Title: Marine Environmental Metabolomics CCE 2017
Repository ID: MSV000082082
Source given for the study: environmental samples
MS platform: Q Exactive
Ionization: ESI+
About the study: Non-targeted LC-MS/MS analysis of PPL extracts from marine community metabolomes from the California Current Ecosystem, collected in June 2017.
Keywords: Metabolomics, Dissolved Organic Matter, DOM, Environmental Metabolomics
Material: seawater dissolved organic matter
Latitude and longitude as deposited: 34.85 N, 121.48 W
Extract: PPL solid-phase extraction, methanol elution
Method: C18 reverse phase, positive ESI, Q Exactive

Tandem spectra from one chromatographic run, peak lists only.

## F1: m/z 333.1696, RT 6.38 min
95.0857:92 107.0857:124 119.0856:154 123.0808:97 131.0855:89 133.1013:105 145.1012:138 157.1014:131 159.0810:96 159.1173:106 161.0962:92 171.1172:144 173.0966:102 183.1172:102 185.0968:98 185.1326:137 187.1120:92 199.1124:105 213.1277:133 227.1075:92 227.1434:159 241.1218:111 241.1590:149 255.1387:108 259.1345:96 269.1175:91 269.1535:234 273.1486:112 287.1283:107 287.1641:339 289.2346:107 297.1480:150 315.1214:130 315.1588:372 315.1963:116 333.1688:999

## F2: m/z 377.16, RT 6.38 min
93.0699:111 95.0856:89 107.0857:101 109.0653:99 119.0854:100 121.1011:94 133.1014:108 145.1013:98 157.1015:107 159.0807:104 159.1173:96 171.1167:107 173.0963:100 185.1328:97 187.1120:108 197.1325:98 211.1111:101 239.1435:94 243.1373:95 253.1229:94 257.1542:117 267.1382:113 271.1333:110 285.1485:169 295.1687:129 299.0998:142 313.1429:240 313.1798:221 315.1575:95 331.1544:314 331.1902:103 341.1410:150 341.1728:150 359.1482:346 359.1864:223 377.1578:999

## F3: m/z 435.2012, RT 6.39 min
93.0700:219 95.0493:211 95.0857:210 107.0857:227 109.0650:197 109.1015:178 119.0856:260 121.1015:167 133.1016:194 135.0807:184 139.0759:178 145.1012:183 149.0960:256 157.1018:185 159.0808:196 159.1173:160 161.0965:279 171.1171:170 177.0911:169 189.0912:169 209.1328:183 255.1372:165 297.1490:170 307.1694:169 311.1634:219 325.1805:159 329.1752:177 353.1749:404 357.1701:174 371.1882:331 381.1703:190 389.1959:161 399.1804:369 417.1505:208 417.1945:506 435.2053:999

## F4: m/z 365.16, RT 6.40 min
93.0700:272 95.0856:274 107.0857:398 109.0648:278 119.0858:342 133.1011:322 135.0805:482 145.1015:343 157.1018:314 159.1170:313 161.0960:269 171.1170:327 173.0968:265 175.1116:266 177.0914:267 213.1280:282 217.1220:254 227.1441:258 241.1225:294 241.1589:257 245.1169:247 255.1376:380 259.1331:307 273.1486:370 283.1331:437 283.1690:464 287.1639:316 301.1428:690 301.1790:601 305.1379:288 319.1538:581 329.1378:778 329.1749:684 347.1488:792 347.1863:767 365.1570:999

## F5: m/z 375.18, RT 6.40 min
93.0700:75 95.0491:85 95.0855:77 105.0698:80 109.0649:78 109.1012:93 119.0854:74 121.1013:94 133.1011:89 143.0858:75 145.1015:88 157.1012:111 159.1170:75 161.0963:108 171.1165:86 173.0962:84 183.1171:78 195.1169:74 197.1322:87 223.1481:85 227.1072:85 237.1273:78 269.1529:87 283.1316:75 283.1682:105 301.1420:86 311.1268:80 311.1638:193 315.1587:95 329.1375:86 329.1749:216 339.1592:108 357.1317:108 357.1700:284 357.2079:98 375.1796:999

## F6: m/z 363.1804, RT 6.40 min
95.0492:77 105.0699:74 107.0855:92 109.0649:74 119.0857:105 121.1011:82 133.1011:74 143.0856:83 145.1013:80 147.0807:77 157.1015:74 161.0963:88 171.1171:145 173.0964:90 183.1167:83 185.1328:80 187.1116:85 197.1329:77 199.1117:87 205.1227:90 239.1437:73 253.1590:93 257.1536:152 271.1370:83 271.1686:147 281.1537:130 285.1488:107 299.1275:79 299.1633:325 303.1589:110 317.1386:97 317.1751:209 327.1595:257 345.1322:128 345.1700:373 363.1838:999

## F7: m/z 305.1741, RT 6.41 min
93.0699:95 107.0857:89 109.0650:138 119.0855:94 121.0651:115 135.0806:201 143.0859:87 145.1012:134 147.0806:132 157.1012:117 159.0808:174 159.1173:117 161.0963:102 171.0804:140 171.1164:118 173.0957:91 177.0909:91 185.1325:105 199.1118:459 199.1485:103 213.1275:116 215.1071:302 225.1277:109 227.1424:93 231.1377:90 241.1229:90 241.1587:130 243.1382:999 245.1536:131 247.1328:130 259.1332:155 259.1692:187 269.1534:115 287.1292:146 287.1642:303 305.1741:559

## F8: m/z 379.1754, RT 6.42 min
81.0701:127 93.0700:109 95.0858:115 105.0701:110 107.0855:110 109.0649:120 119.0857:159 121.1012:103 123.0807:100 131.0863:116 133.1013:127 135.0803:108 145.1010:110 157.1014:116 159.1165:129 161.0965:133 171.1168:154 173.0966:122 187.1122:150 199.1113:115 227.1432:113 241.1591:102 255.1387:179 259.1325:107 269.1538:202 273.1486:117 287.1639:157 297.1485:228 301.1429:155 315.1587:440 319.1511:102 333.1698:216 343.1544:300 343.1916:112 361.1651:452 379.1736:999

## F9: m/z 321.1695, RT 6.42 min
93.0700:146 105.0699:133 107.0857:164 109.0649:130 119.0854:144 123.0808:153 133.1013:156 145.1014:201 157.1018:174 159.0809:136 159.1168:159 171.1176:172 173.0963:140 173.1330:164 175.1119:171 187.1117:152 197.1333:126 201.1274:154 203.1065:125 215.1429:222 217.1222:137 219.1017:137 229.1228:133 229.1581:178 233.1539:140 239.1447:124 243.1383:289 257.1166:145 257.1537:423 261.1487:480 275.1283:188 275.1639:327 285.1484:327 303.1229:168 303.1588:699 321.1687:999

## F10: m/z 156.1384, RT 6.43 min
97.1013:359 114.1279:999 156.1386:374

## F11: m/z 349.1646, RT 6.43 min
95.0856:114 107.0857:124 109.0648:116 119.0857:167 131.0858:143 133.1011:151 135.0806:115 145.1015:132 157.1013:171 159.1176:148 161.0969:117 171.1169:154 173.0963:133 173.1329:143 183.1170:122 187.1118:147 197.1329:161 215.1074:119 225.1281:159 229.1226:122 239.1430:142 243.1377:232 257.1539:251 267.1382:166 271.1334:131 285.1486:414 285.1843:143 287.1642:115 289.1438:114 299.1024:277 303.1588:313 313.1431:236 313.1793:139 331.1541:554 331.1908:286 349.1638:999

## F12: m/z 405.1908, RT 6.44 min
93.0701:73 95.0495:74 95.0858:79 107.0857:78 109.0650:87 119.0859:87 121.1013:81 135.0806:104 143.0858:75 145.1012:82 157.1017:110 159.0809:75 159.1170:90 165.0912:69 171.1171:89 173.0964:93 183.1171:75 199.1120:76 267.1389:76 281.1530:107 295.1692:110 299.1642:107 313.1801:86 323.1641:96 327.1590:99 341.1384:102 341.1751:192 343.1897:79 345.1706:114 351.1590:71 359.1868:150 369.1677:142 387.1418:125 387.1817:278 387.2198:69 405.1898:999

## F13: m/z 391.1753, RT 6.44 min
81.0701:72 93.0699:88 95.0491:99 107.0853:86 109.0649:92 119.0856:86 121.1012:69 133.1014:86 145.1011:73 149.0236:999 159.1172:83 167.0337:95 171.1170:73 197.1327:84 199.1118:68 217.1228:78 225.1281:80 239.1431:78 253.1229:71 253.1591:75 267.1374:72 281.1535:108 283.1688:74 285.1481:91 299.1640:132 309.1479:113 309.1849:85 327.1588:166 327.1955:73 331.1544:73 345.1704:194 355.1542:157 355.1894:131 373.1625:232 373.2097:140 391.1735:884

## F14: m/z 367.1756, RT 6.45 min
93.0702:300 95.0854:300 107.0854:378 119.0857:493 121.1012:317 123.0804:300 133.1015:330 135.0808:309 145.1013:313 151.0756:304 157.1015:322 159.1172:370 161.0962:273 171.1167:330 177.0912:292 187.1122:403 191.1064:289 201.1281:302 215.1439:270 225.1282:270 229.1219:322 241.1587:277 243.1384:391 247.1325:300 257.1539:421 275.1269:270 275.1643:331 285.1482:567 289.1432:291 303.1592:769 321.1700:577 331.1544:705 331.1907:349 349.1650:873 349.2017:341 367.1732:999

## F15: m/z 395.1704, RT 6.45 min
93.0701:355 95.0857:335 107.0857:460 109.0648:380 119.0859:331 121.1013:424 123.0804:403 133.1016:356 135.0807:356 145.1013:375 159.1173:348 161.0965:390 171.1169:426 173.0961:335 183.1175:348 187.1118:343 197.1327:379 203.1071:354 229.1229:365 243.1389:421 257.1545:460 271.1329:438 285.1481:483 299.1279:331 303.1580:354 313.1436:602 313.1797:471 317.1376:324 331.1542:749 331.1909:441 341.1761:363 349.1658:463 359.1504:513 359.1858:445 377.1570:999 377.2024:442

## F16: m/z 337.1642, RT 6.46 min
93.0701:134 107.0856:191 109.0650:141 119.0858:177 121.1011:183 123.0808:154 133.1012:190 135.0810:141 145.1015:248 157.1017:207 159.1171:198 161.0964:163 171.0807:190 171.1173:194 173.0961:147 175.1123:135 185.1324:202 187.1122:135 189.0913:190 199.1116:133 213.1282:166 217.0873:142 217.1224:183 227.1441:222 231.1379:290 245.1541:328 255.1381:240 259.1330:177 273.1487:543 277.1437:153 291.1591:397 301.1430:386 301.1790:149 319.1541:649 319.1897:209 337.1635:999

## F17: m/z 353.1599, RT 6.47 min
93.0701:371 105.0703:357 107.0855:513 109.1015:337 119.0857:459 121.1014:543 123.0808:396 133.1013:398 135.0803:399 145.1013:601 157.1014:410 159.1171:473 161.0966:491 171.1166:370 173.1324:434 187.1117:439 201.1275:361 205.1223:401 215.1074:348 229.1232:490 233.1157:383 243.1385:587 247.1325:417 261.1493:397 271.1346:650 271.1680:649 275.1282:426 289.1435:933 289.1797:645 299.1642:378 307.1540:559 317.1379:722 317.1747:767 335.1484:999 335.1857:671 353.1564:801

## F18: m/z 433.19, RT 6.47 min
81.0702:365 93.0701:659 95.0493:357 97.0649:380 105.0701:355 107.0857:470 109.0648:454 109.1012:463 119.0858:551 121.0650:378 121.1014:429 123.0805:453 133.1012:439 143.0858:362 145.1015:365 147.0808:505 157.1017:384 159.1173:675 161.0965:401 171.1173:371 199.1119:361 217.1247:467 241.1228:389 253.1597:366 323.1631:412 327.1595:443 341.1759:449 351.1583:431 351.1973:411 369.1684:752 387.1779:614 389.1956:381 397.1638:466 397.2092:621 415.1688:999 415.2165:539

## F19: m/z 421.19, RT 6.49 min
81.0701:360 95.0856:413 97.0649:436 105.0702:407 107.0857:428 109.0650:322 109.1012:406 119.0857:418 121.1012:327 123.0807:448 131.0858:327 133.1013:423 135.0804:342 145.1016:352 147.0807:354 157.1016:393 165.0913:322 187.1121:329 199.1123:417 203.1074:348 229.1226:321 241.1226:338 265.1586:360 269.1536:378 297.1484:394 311.1639:651 315.1581:336 329.1743:429 339.1594:633 339.1969:385 357.1693:798 367.1521:326 375.1797:586 385.1592:560 385.2081:541 403.1728:999

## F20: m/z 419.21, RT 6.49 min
81.0700:210 93.0701:210 95.0491:261 95.0857:235 107.0857:234 109.0650:225 119.0860:309 121.0648:182 121.1012:244 123.0804:198 133.1016:204 135.0806:212 147.0800:268 149.0966:211 157.1015:195 159.0803:188 159.1174:217 161.0961:214 171.1167:264 173.0962:193 189.0909:183 199.1116:202 223.1488:195 267.1379:223 295.1683:232 309.1468:201 309.1850:199 337.1430:182 337.1802:254 355.1556:310 355.1913:418 373.1653:209 383.1875:272 401.1503:506 401.2029:442 419.2090:999

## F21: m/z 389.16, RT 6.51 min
81.0700:30 93.0700:54 107.0858:53 109.0651:38 123.0806:30 131.0857:31 133.1012:37 145.1017:54 147.0807:35 149.0966:30 157.1014:39 159.1172:33 173.0962:42 175.1119:37 187.1119:30 197.1324:32 255.1383:31 269.1536:32 277.1046:32 279.1381:30 279.1747:30 283.1343:32 283.1699:46 297.1487:39 297.1841:37 307.1682:44 325.1428:35 325.1798:67 343.1545:34 343.1910:57 345.1684:31 353.1386:38 353.1755:67 371.1430:66 371.1888:103 389.1573:999

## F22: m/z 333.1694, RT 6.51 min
93.0699:106 95.0491:105 105.0699:116 107.0857:117 119.0858:106 133.1017:113 143.0855:99 145.1012:124 149.0969:99 157.1015:145 159.1173:147 161.0960:109 171.1170:144 185.1320:148 187.1115:132 199.1127:117 199.1489:116 201.1282:102 209.1331:107 213.1267:121 227.1065:100 227.1427:139 241.1235:116 241.1583:145 255.1389:103 259.1696:111 269.1537:298 273.1484:144 287.1280:158 287.1642:345 297.1481:184 297.1843:106 315.1212:132 315.1587:438 315.1965:162 333.1688:999

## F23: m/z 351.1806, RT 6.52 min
95.0856:167 107.0857:215 109.0648:190 119.0856:220 123.0808:191 133.1013:211 145.1016:209 157.1015:205 159.1171:247 171.1172:200 173.0962:171 173.1325:175 185.0967:165 185.1329:195 189.1282:168 199.1118:191 203.1069:178 217.1225:178 227.1428:218 231.1380:180 241.1590:229 245.1173:183 245.1540:212 259.1690:199 269.1535:341 273.1486:212 287.1276:225 287.1640:514 291.1593:185 305.1372:221 305.1741:356 315.1586:509 333.1326:241 333.1693:668 333.2063:187 351.1790:999

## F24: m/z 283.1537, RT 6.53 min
83.0858:142 95.0856:126 97.0648:128 107.0857:504 111.0443:127 111.0805:254 113.0598:485 119.0856:189 121.1012:163 123.0806:239 125.0963:377 129.0549:193 133.1013:137 135.1169:160 137.0962:130 139.0392:174 147.0808:147 153.0914:166 155.1068:240 159.1171:156 161.0965:137 163.1120:216 165.0916:170 177.1277:187 179.1070:136 181.0862:999 181.1221:343 195.1382:135 205.1225:279 207.1019:271 219.1385:220 223.1329:737 225.1124:451 247.1328:242 265.1436:525 283.1524:330

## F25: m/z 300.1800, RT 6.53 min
97.0649:45 107.0856:78 111.0805:46 113.0597:79 113.0961:97 123.0805:50 125.0964:49 153.0912:47 155.1068:369 181.0861:205 181.1222:86 205.1226:62 207.1018:91 223.1332:349 225.1125:250 247.1330:62 265.1434:357 283.1538:999

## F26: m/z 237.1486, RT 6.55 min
81.0700:26 83.0492:20 85.0287:22 93.0700:42 95.0492:21 99.0441:29 105.0700:24 107.0858:33 109.0649:40 111.0804:23 119.0856:31 121.0651:44 121.1014:31 131.0856:41 133.1013:42 135.0805:52 135.1169:25 137.0600:46 139.0755:40 149.0963:31 151.0755:23 153.0911:21 159.1171:246 161.0963:35 163.0757:79 163.1117:20 173.1331:44 177.0915:24 177.1276:83 181.0861:136 191.1072:31 191.1429:30 201.1277:26 219.1037:20 219.1382:118 237.1487:999

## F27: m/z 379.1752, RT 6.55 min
93.0700:188 95.0492:134 107.0858:164 109.0648:178 119.0856:140 121.1012:174 123.0806:166 133.1013:192 145.1015:147 157.1015:230 159.1171:171 171.1171:211 173.0966:172 185.1324:157 187.1117:171 189.0916:134 199.1124:152 201.0916:134 227.1429:195 233.1170:139 241.1600:143 255.1380:196 259.1331:136 269.1536:217 273.1483:170 287.1638:225 297.1480:287 301.1428:205 315.1588:553 315.1956:157 333.1696:311 343.1543:358 343.1917:161 361.1653:546 361.2032:151 379.1735:999

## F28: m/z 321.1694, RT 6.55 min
93.0699:193 95.0859:122 105.0699:134 107.0859:152 119.0856:170 131.0859:119 133.1009:123 135.0806:145 145.1016:180 157.1016:130 159.1171:160 171.1169:188 173.0961:132 173.1336:166 175.1126:117 183.1167:121 185.1327:116 187.1121:114 187.1487:126 201.1270:139 215.1079:135 215.1431:196 217.1226:119 229.1231:126 229.1590:164 239.1434:125 243.1386:204 257.1156:124 257.1539:390 261.1487:198 275.1277:135 275.1642:287 285.1486:290 303.1222:202 303.1589:515 321.1689:999

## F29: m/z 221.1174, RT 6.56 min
83.0494:136 85.0286:371 119.0857:50 133.1014:77 137.0963:259 161.0964:999 163.0756:154 165.0549:526 175.1120:71 203.1068:551 221.1171:240

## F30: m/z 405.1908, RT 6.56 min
100.0995:111 107.0857:123 109.0650:87 119.0860:135 121.1014:86 123.0807:94 133.1014:75 135.0806:80 145.1013:93 157.1015:82 159.1171:90 161.0963:94 171.1169:87 173.0966:95 197.1329:83 213.1277:91 239.1434:77 253.1591:77 281.1539:101 295.1691:82 299.1637:76 313.1799:109 323.1642:165 327.1596:84 341.1375:91 341.1763:194 343.1900:83 345.1734:106 351.1592:85 359.1489:77 359.1865:162 369.1702:188 387.1417:104 387.1815:295 387.2210:85 405.1905:999

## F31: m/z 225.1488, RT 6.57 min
121.1013:999 149.0964:67 161.1327:115 179.1432:81 207.1382:341 225.1488:169

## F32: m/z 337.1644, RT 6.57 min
81.0703:175 95.0858:218 107.0859:212 109.0648:209 119.0857:279 121.1012:198 123.0804:223 133.1014:209 135.0807:168 145.1017:252 149.0962:178 157.1012:199 159.1172:276 161.0965:195 171.1174:247 173.0959:236 175.1120:269 185.1327:206 187.1119:187 189.1278:171 203.1063:179 213.1272:215 217.1227:215 227.1436:310 231.1375:302 245.1541:376 255.1383:311 259.1317:192 273.1486:621 277.1425:167 291.1591:464 301.1431:437 301.1797:270 319.1538:705 319.1905:201 337.1633:999

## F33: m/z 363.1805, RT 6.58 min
81.0701:212 93.0701:101 105.0698:110 107.0856:101 119.0858:145 121.1009:115 133.1011:108 135.0803:120 145.1014:107 157.1023:129 159.0806:105 159.1170:137 171.1168:155 173.0965:135 175.1120:102 183.1163:106 185.1331:100 187.1118:117 197.1323:126 211.1122:103 211.1473:118 229.1218:119 239.1432:113 253.1595:114 257.1547:172 271.1694:164 281.1535:155 285.1485:157 299.1278:102 299.1638:386 303.1587:137 317.1750:234 327.1588:241 345.1335:117 345.1700:501 363.1782:999

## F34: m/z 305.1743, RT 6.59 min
107.0857:107 109.0650:115 109.1011:101 119.0858:124 133.1010:103 135.0806:100 143.0858:113 145.1015:141 157.1013:180 159.0807:101 159.1170:176 161.0967:116 171.1172:172 173.1331:103 175.1120:123 185.1324:167 187.1119:132 199.1120:112 199.1483:167 201.1280:147 203.1069:180 209.1323:121 213.1275:116 217.1233:135 227.1432:379 241.1239:106 241.1590:215 245.1538:536 247.1320:125 259.1335:175 259.1694:310 261.1471:122 269.1537:258 287.1285:167 287.1637:999 305.1740:923

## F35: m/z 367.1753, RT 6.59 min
95.0858:348 105.0699:330 107.0858:449 109.0649:409 109.1013:307 119.0858:355 121.1010:373 123.0806:413 133.1013:344 135.0807:359 145.1014:466 149.0963:366 151.0752:375 157.1014:302 159.1171:379 161.0960:417 173.0964:419 173.1329:327 191.1068:357 201.1273:320 203.1070:314 243.1380:566 257.1538:557 261.1483:309 275.1277:321 275.1638:357 285.1484:682 289.1434:337 303.1586:983 313.1424:319 321.1703:561 331.1535:935 331.1906:498 349.1645:738 349.2038:362 367.1780:999

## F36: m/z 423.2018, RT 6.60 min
83.0495:151 93.0701:197 95.0493:130 105.0699:138 107.0859:214 109.0647:194 119.0854:240 121.0650:148 121.1009:194 133.1016:161 135.0806:162 145.1015:139 149.0965:154 151.0755:154 157.1013:151 161.0963:164 163.0758:128 171.1173:152 173.0965:137 203.1070:128 229.1225:142 257.1545:133 285.1848:132 299.1648:170 313.1799:171 323.1642:137 327.1599:166 341.1234:143 341.1758:299 345.1715:132 359.1489:128 359.1866:246 369.1700:144 387.1795:381 405.1910:355 423.2022:999

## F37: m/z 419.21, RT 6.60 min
93.0700:110 95.0492:108 95.0857:98 97.0647:99 107.0857:111 109.0649:110 119.0857:153 131.0855:94 133.1011:100 135.0805:120 143.0858:105 145.1014:109 149.0966:110 157.1013:115 159.1171:99 161.0958:89 171.1168:89 173.0961:86 183.1175:134 215.1069:88 269.1538:92 281.1529:110 295.1686:85 299.1637:85 309.1840:109 327.1587:85 337.1804:129 341.1748:86 355.1557:171 355.1897:183 357.1683:89 373.1606:144 383.1872:167 401.1573:129 401.2006:285 419.2054:999

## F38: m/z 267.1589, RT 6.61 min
81.0701:136 93.0700:373 95.0857:195 99.0805:164 105.0700:129 107.0856:183 109.0649:206 109.1013:565 111.0442:999 119.0856:171 121.1013:294 123.0804:81 133.1012:170 135.1169:122 145.1014:303 147.0805:93 147.1169:168 149.0962:87 161.0968:96 161.1327:206 163.1118:227 171.1169:110 173.0963:547 181.1224:225 185.1324:89 189.1275:301 191.1067:457 203.1435:132 207.1381:387 209.1174:884 213.1275:137 221.1166:108 221.1533:137 231.1381:180 249.1484:340 267.1581:187

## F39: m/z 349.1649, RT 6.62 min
83.0493:111 95.0855:118 105.0700:120 107.0858:161 119.0857:171 121.1013:142 131.0858:119 133.1013:150 135.0803:128 145.1011:160 157.1017:185 159.1172:140 161.0969:113 171.1167:161 173.0968:145 183.1171:136 187.1123:143 197.1323:140 201.0918:110 211.1483:162 225.1282:154 229.1226:169 239.1427:144 243.1378:165 257.1536:309 267.1379:182 271.1327:136 285.1483:503 285.1842:175 289.1437:159 303.1588:383 313.1426:211 313.1792:206 331.1538:578 331.1905:330 349.1630:999

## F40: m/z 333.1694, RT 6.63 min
93.0701:105 105.0701:128 107.0859:130 119.0858:147 121.1015:121 133.1015:117 145.1014:151 157.1015:156 159.1172:149 161.0961:111 171.1169:199 173.0968:103 173.1329:115 185.1324:144 195.1178:108 197.1327:106 199.1120:122 209.1334:109 213.1274:141 223.1486:110 227.1073:109 227.1439:145 241.1231:125 241.1595:151 245.1537:114 255.1378:131 269.1535:240 273.1484:163 273.1829:178 287.1278:136 287.1638:350 297.1480:188 297.1845:105 315.1585:455 315.1967:166 333.1686:999
